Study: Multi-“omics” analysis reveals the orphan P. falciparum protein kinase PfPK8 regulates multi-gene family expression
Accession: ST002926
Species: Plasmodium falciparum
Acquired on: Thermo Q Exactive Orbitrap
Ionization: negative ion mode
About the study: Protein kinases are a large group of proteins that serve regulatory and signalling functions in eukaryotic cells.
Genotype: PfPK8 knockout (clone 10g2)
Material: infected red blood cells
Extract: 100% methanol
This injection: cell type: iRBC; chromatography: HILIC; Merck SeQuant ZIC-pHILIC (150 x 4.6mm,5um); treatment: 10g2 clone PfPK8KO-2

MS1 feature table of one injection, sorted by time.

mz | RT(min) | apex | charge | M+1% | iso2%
1005.265 | 14.81 | 5.6e4 | - | - | -
95.961 | 14.83 | 3.5e5 | - | - | -
337.128 | 14.83 | 3.3e5 | - | - | -
681.229 | 14.83 | 2.6e5 | 1 | 20 | -
822.199 | 14.83 | 8.8e4 | - | - | -
864.295 | 14.83 | 8.0e4 | - | - | -
726.250 | 14.83 | 7.3e4 | - | - | -
869.225 | 14.83 | 7.0e4 | - | - | -
200.069 | 14.84 | 3.5e5 | - | - | -
167.035 | 14.84 | 3.1e5 | - | - | -
728.254 | 14.84 | 1.8e5 | - | - | -
545.188 | 14.84 | 1.8e5 | - | - | -
609.087 | 14.84 | 1.6e5 | - | - | -
123.993 | 14.84 | 1.3e5 | - | - | -
507.098 | 14.84 | 1.1e5 | - | - | -
911.323 | 14.84 | 7.7e4 | - | - | -
1052.291 | 14.84 | 7.5e4 | - | - | -
99.009 | 14.84 | 7.3e4 | - | - | -
296.052 | 14.84 | 6.2e4 | - | - | -
175.025 | 14.84 | 5.5e4 | - | - | -
120.066 | 14.84 | 5.4e4 | - | - | -
415.231 | 14.84 | 5.4e4 | - | - | -
1155.275 | 14.84 | 5.3e4 | - | - | -
548.191 | 14.86 | 4.5e5 | 1 | 19 | -
365.125 | 14.86 | 4.3e5 | 1 | 19 | -
148.531 | 14.86 | 3.0e5 | - | - | -
280.023 | 14.86 | 2.2e5 | - | - | -
731.258 | 14.86 | 1.3e5 | - | - | -
96.977 | 14.86 | 1.2e5 | - | - | -
241.217 | 14.86 | 9.3e4 | - | - | -
426.165 | 14.86 | 8.4e4 | - | - | -
199.109 | 14.86 | 7.5e4 | - | - | -
1055.292 | 14.86 | 5.5e4 | - | - | -
244.085 | 14.87 | 3.2e5 | - | - | -
112.994 | 14.87 | 2.2e5 | - | - | -
96.976 | 14.87 | 1.7e5 | - | - | -
182.076 | 14.87 | 1.4e5 | - | - | -
346.056 | 14.87 | 1.2e5 | - | - | -
117.027 | 14.87 | 1.2e5 | - | - | -
182.037 | 14.87 | 9.0e4 | - | - | -
326.129 | 14.87 | 8.0e4 | - | - | -
154.074 | 14.87 | 7.4e4 | - | - | -
691.259 | 14.87 | 7.4e4 | - | - | -
792.156 | 14.87 | 7.3e4 | - | - | -
98.974 | 14.87 | 7.2e4 | - | - | -
103.015 | 14.87 | 7.0e4 | - | - | -
874.325 | 14.87 | 7.0e4 | - | - | -
161.011 | 14.87 | 6.0e4 | - | - | -
300.085 | 14.87 | 6.0e4 | - | - | -
506.095 | 14.89 | 4.8e5 | - | - | -
244.032 | 14.89 | 3.7e5 | - | - | -
112.978 | 14.89 | 2.6e5 | - | - | -
96.963 | 14.89 | 2.5e5 | - | - | -
322.988 | 14.89 | 1.8e5 | - | - | -
689.160 | 14.89 | 1.8e5 | 1 | 28 | -
877.328 | 14.89 | 1.6e5 | 1 | 14 | -
481.135 | 14.89 | 1.6e5 | - | - | -
112.996 | 14.89 | 1.3e5 | - | - | -
226.048 | 14.89 | 1.2e5 | - | - | -
872.226 | 14.89 | 1.1e5 | 1 | 26 | -
154.047 | 14.89 | 1.0e5 | - | - | -
103.999 | 14.89 | 6.3e4 | - | - | -
112.999 | 14.89 | 6.2e4 | - | - | -
96.980 | 14.89 | 5.8e4 | - | - | -
218.035 | 14.89 | 5.7e4 | - | - | -
610.191 | 14.89 | 5.4e4 | - | - | -
269.248 | 14.89 | 5.4e4 | - | - | -
294.157 | 14.89 | 5.3e4 | - | - | -
694.260 | 14.91 | 3.4e5 | 1 | 28 | -
244.026 | 14.91 | 1.6e5 | - | - | -
218.103 | 14.91 | 9.5e4 | - | - | -
322.978 | 14.91 | 8.8e4 | - | - | -
647.066 | 14.91 | 5.3e4 | - | - | -
508.192 | 14.91 | 5.2e4 | - | - | -
338.132 | 14.91 | 5.2e4 | - | - | -
627.172 | 14.92 | 1.0e5 | - | - | -
810.238 | 14.92 | 9.4e4 | - | - | -
300.049 | 14.92 | 8.4e4 | - | - | -
835.233 | 14.92 | 6.6e4 | - | - | -
154.049 | 14.92 | 5.9e4 | - | - | -
768.142 | 14.92 | 4.8e4 | - | - | -
511.194 | 14.94 | 4.9e5 | 1 | 24 | 4
444.104 | 14.94 | 2.6e5 | - | - | -
233.078 | 14.94 | 1.8e5 | - | - | -
840.329 | 14.94 | 1.3e5 | - | - | -
585.074 | 14.94 | 1.1e5 | - | - | -
469.098 | 14.94 | 6.8e4 | - | - | -
149.009 | 14.94 | 6.4e4 | - | - | -
351.109 | 14.94 | 5.8e4 | - | - | -
533.177 | 14.94 | 4.8e4 | - | - | -
217.083 | 14.95 | 2.3e5 | - | - | -
657.263 | 14.95 | 1.8e5 | 1 | 14 | -
303.049 | 14.95 | 1.0e5 | - | - | -
165.040 | 14.95 | 8.1e4 | - | - | -
119.050 | 14.95 | 6.3e4 | - | - | -
155.059 | 14.95 | 5.6e4 | - | - | -
278.099 | 14.95 | 5.0e4 | - | - | -
474.196 | 14.97 | 1.3e5 | - | - | -
679.245 | 14.97 | 1.1e5 | - | - | -
356.150 | 14.97 | 6.0e4 | - | - | -
265.021 | 14.97 | 6.0e4 | - | - | -
773.242 | 14.97 | 5.5e4 | - | - | -
590.175 | 14.97 | 5.5e4 | - | - | -
193.072 | 14.97 | 5.4e4 | - | - | -
862.312 | 14.97 | 5.2e4 | - | - | -
516.330 | 14.97 | 4.9e4 | - | - | -
146.059 | 14.98 | 3.1e5 | - | - | -
487.306 | 14.98 | 3.0e5 | 1 | 33 | 42
300.132 | 14.98 | 2.7e5 | 1 | 8 | -
597.398 | 14.98 | 1.4e5 | 1 | 39 | -
496.180 | 14.98 | 1.1e5 | - | - | -
523.083 | 14.98 | 9.9e4 | - | - | -
109.041 | 14.98 | 8.1e4 | - | - | -
329.087 | 14.98 | 7.1e4 | - | - | -
700.168 | 14.98 | 6.7e4 | - | - | -
296.038 | 14.98 | 6.3e4 | - | - | -
491.081 | 14.98 | 5.7e4 | - | - | -
275.108 | 14.98 | 4.8e4 | - | - | -
313.113 | 15.00 | 5.0e5 | - | - | -
261.062 | 15.00 | 1.2e5 | - | - | -
327.141 | 15.00 | 8.1e4 | - | - | -
229.045 | 15.00 | 8.1e4 | - | - | -
322.114 | 15.00 | 7.2e4 | - | - | -
183.018 | 15.00 | 5.6e4 | - | - | -
125.036 | 15.00 | 5.5e4 | - | - | -
167.044 | 15.02 | 3.3e5 | - | - | -
358.139 | 15.02 | 2.4e5 | 1 | 16 | 7
541.205 | 15.02 | 7.0e4 | - | - | -
315.060 | 15.02 | 7.0e4 | - | - | -
339.015 | 15.02 | 5.0e4 | - | - | -
274.105 | 15.03 | 4.2e5 | - | - | -
480.103 | 15.03 | 1.4e5 | - | - | -
612.123 | 15.03 | 1.4e5 | - | - | -
341.109 | 15.03 | 1.3e5 | - | - | -
596.080 | 15.03 | 8.5e4 | - | - | -
663.169 | 15.03 | 8.1e4 | - | - | -
372.222 | 15.03 | 6.3e4 | - | - | -
321.130 | 15.05 | 2.5e5 | 1 | 10 | -
402.199 | 15.05 | 1.7e5 | 1 | 34 | -
517.099 | 15.05 | 1.3e5 | - | - | -
277.116 | 15.05 | 1.0e5 | - | - | -
214.048 | 15.05 | 7.1e4 | - | - | -
713.476 | 15.05 | 6.3e4 | - | - | -
584.233 | 15.05 | 5.6e4 | - | - | -
145.082 | 15.05 | 5.4e4 | - | - | -
352.057 | 15.05 | 4.9e4 | - | - | -
145.044 | 15.06 | 8.0e4 | - | - | -
502.084 | 15.06 | 6.3e4 | - | - | -
431.035 | 15.06 | 6.1e4 | - | - | -
335.121 | 15.06 | 5.3e4 | - | - | -
192.991 | 15.08 | 2.2e5 | - | - | -
372.118 | 15.08 | 1.5e5 | - | - | -
299.098 | 15.08 | 1.3e5 | - | - | -
633.170 | 15.08 | 1.2e5 | 1 | 35 | -
524.091 | 15.08 | 9.5e4 | 1 | 19 | -
397.134 | 15.08 | 6.6e4 | - | - | -
143.071 | 15.08 | 6.1e4 | - | - | -
460.055 | 15.08 | 5.9e4 | - | - | -
314.113 | 15.10 | 2.2e5 | - | - | -
359.050 | 15.10 | 1.7e5 | - | - | -
384.099 | 15.10 | 1.4e5 | - | - | -
379.111 | 15.10 | 1.1e5 | - | - | -
412.149 | 15.10 | 8.4e4 | - | - | -
682.081 | 15.10 | 7.7e4 | - | - | -
276.956 | 15.10 | 7.6e4 | - | - | -
344.123 | 15.10 | 6.8e4 | - | - | -
158.082 | 15.10 | 5.3e4 | - | - | -
197.022 | 15.11 | 3.0e5 | - | - | -
258.038 | 15.11 | 2.8e5 | - | - | -
399.081 | 15.11 | 1.6e5 | - | - | -
466.087 | 15.11 | 1.1e5 | - | - | -
612.030 | 15.11 | 1.0e5 | - | - | -
315.012 | 15.11 | 9.7e4 | - | - | -
154.015 | 15.11 | 9.3e4 | - | - | -
764.100 | 15.11 | 8.1e4 | 1 | 67 | -
137.991 | 15.11 | 7.8e4 | - | - | -
399.046 | 15.11 | 5.3e4 | - | - | -
451.041 | 15.11 | 5.0e4 | - | - | -
229.058 | 15.13 | 2.9e5 | - | - | -
185.093 | 15.13 | 2.3e5 | - | - | -
131.036 | 15.13 | 1.7e5 | - | - | -
229.114 | 15.13 | 1.6e5 | - | - | -
564.123 | 15.13 | 1.4e5 | 1 | 31 | -
145.030 | 15.13 | 1.3e5 | - | - | -
173.016 | 15.13 | 1.2e5 | - | - | -
335.074 | 15.13 | 1.1e5 | - | - | -
530.105 | 15.13 | 1.0e5 | - | - | -
138.980 | 15.13 | 8.4e4 | - | - | -
707.053 | 15.13 | 6.8e4 | - | - | -
359.168 | 15.13 | 5.1e4 | - | - | -
346.995 | 15.13 | 5.0e4 | - | - | -
112.979 | 15.15 | 1.5e5 | - | - | -
777.106 | 15.15 | 1.0e5 | - | - | -
537.099 | 15.15 | 9.3e4 | - | - | -
681.419 | 15.16 | 2.4e5 | 1 | 34 | -
114.020 | 15.16 | 2.1e5 | - | - | -
625.036 | 15.16 | 1.1e5 | - | - | -
190.055 | 15.16 | 9.3e4 | - | - | -
481.155 | 15.16 | 8.8e4 | - | - | -
419.142 | 15.16 | 8.6e4 | - | - | -
